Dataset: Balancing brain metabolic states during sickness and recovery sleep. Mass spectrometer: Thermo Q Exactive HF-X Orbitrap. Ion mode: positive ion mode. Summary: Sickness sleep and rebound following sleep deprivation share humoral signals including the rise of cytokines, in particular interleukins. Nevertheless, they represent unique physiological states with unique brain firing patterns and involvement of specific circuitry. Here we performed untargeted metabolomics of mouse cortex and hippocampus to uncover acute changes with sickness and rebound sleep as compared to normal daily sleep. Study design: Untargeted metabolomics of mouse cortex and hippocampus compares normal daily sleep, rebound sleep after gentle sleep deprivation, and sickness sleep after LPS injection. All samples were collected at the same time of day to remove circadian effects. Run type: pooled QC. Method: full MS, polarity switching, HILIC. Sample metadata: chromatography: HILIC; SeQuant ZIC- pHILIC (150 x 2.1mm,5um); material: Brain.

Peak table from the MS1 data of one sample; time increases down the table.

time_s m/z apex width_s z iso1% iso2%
512 258.1294 2.0e6 12 - - -
512 145.0442 1.4e6 10 - - -
512 768.1205 1.3e6 10 - - -
512 688.5868 1.1e6 13 - - -
512 162.1124 1.0e6 10 - - -
512 111.0804 4.3e5 7 - - -
513 378.0466 1.2e6 7 - - -
513 177.0545 1.1e6 9 - - -
513 697.1005 9.8e5 9 - - -
513 166.0263 6.0e5 7 - - -
513 88.1120 6.0e5 9 - - -
514 376.0508 6.3e6 10 - - -
514 98.9841 3.8e6 9 - - -
514 393.0771 2.0e6 9 - - -
514 876.1087 1.9e6 14 - - -
514 233.1132 1.7e6 9 - - -
514 446.1588 1.7e6 10 - - -
514 518.0919 1.2e6 8 - - -
514 102.1277 1.2e6 74 - - -
514 469.1975 1.1e6 10 - - -
515 126.0099 6.1e6 6 - - -
515 361.0871 4.6e6 9 - - -
515 515.2123 4.2e6 8 - - -
515 259.3198 3.0e6 7 - - -
515 261.6045 2.9e6 8 - - -
515 283.1096 2.9e6 10 - - -
515 127.0190 2.7e6 11 - - -
515 256.9083 2.6e6 7 - - -
515 262.6045 2.1e6 7 - - -
515 86.0963 1.5e6 7 - - -
515 223.0964 1.1e6 217 - - -
515 252.0361 1.0e6 9 - - -
515 634.5927 8.1e5 10 - - -
515 125.6114 7.9e5 7 - - -
515 364.0802 7.4e5 8 - - -
517 126.0248 6.4e6 4 - - -
517 258.1224 4.6e6 9 - - -
517 258.0972 3.8e6 10 - - -
517 240.0993 1.3e6 4 - - -
517 280.0919 1.1e6 9 - - -
517 140.0106 7.4e5 8 - - -
517 166.0622 5.2e5 7 - - -
518 336.0869 4.1e6 12 - - -
518 285.1094 1.4e6 9 - - -
518 469.0697 1.1e6 9 - - -
518 185.0767 1.0e6 9 - - -
518 129.0909 7.9e5 8 - - -
518 523.1981 6.4e5 6 - - -
519 132.1020 2.3e6 18 - - -
520 131.6355 3.1e6 13 - - -
521 230.0955 5.4e6 9 - - -
521 215.0695 4.0e6 6 - - -
522 87.0787 2.6e6 6 - - -
523 72.0553 2.7e6 9 - - -
523 115.0754 7.0e5 35 - - -
524 65.7853 1.7e6 9 - - -
525 479.1393 5.4e6 9 - - -
525 264.1429 2.9e6 10 - - -
525 91.0583 2.3e6 15 - - -
525 94.0620 1.8e6 11 - - -
525 136.0215 1.7e6 514 - - -
527 132.5189 6.1e6 15 - - -
527 131.6365 5.7e6 12 - - -
527 115.0502 2.2e6 16 - - -
527 65.7858 1.4e6 8 - - -
528 349.0666 3.6e6 9 - - -
528 132.5204 2.4e6 8 - - -
528 238.9564 1.1e6 21 - - -
529 343.1641 3.1e6 17 - - -
529 87.0160 1.9e6 12 - - -
530 695.1325 5.4e6 7 1 22 -
530 87.0168 1.4e6 11 - - -
530 666.1313 1.1e6 9 - - -
532 261.1442 3.6e6 7 - - -
532 655.1530 1.2e6 4 - - -
532 559.1578 8.4e5 4 - - -
533 83.0603 4.7e6 7 - - -
533 255.1448 1.9e6 8 - - -
533 112.9997 9.9e5 10 - - -
534 189.1232 2.3e6 8 - - -
534 110.0270 2.0e6 9 - - -
534 102.1277 1.5e6 22 - - -
534 259.1132 1.4e6 10 - - -
534 308.1370 1.4e6 9 - - -
536 615.1740 5.6e6 10 1 25 -
536 245.0589 1.2e6 11 - - -
537 542.0676 4.7e6 9 1 18 -
537 77.0213 4.0e6 10 - - -
537 77.0220 3.1e6 10 - - -
537 162.0218 2.2e6 9 - - -
537 524.0573 1.8e6 9 - - -
537 142.0321 1.3e6 10 - - -
537 73.7891 1.1e6 8 - - -
537 146.5588 5.1e5 4 - - -
538 179.0484 6.1e6 10 - - -
538 309.0886 4.2e6 8 - - -
538 233.0589 4.0e6 10 - - -
538 428.0362 2.2e6 9 - - -
538 291.0642 2.1e6 11 - - -
538 454.1596 1.1e6 10 - - -
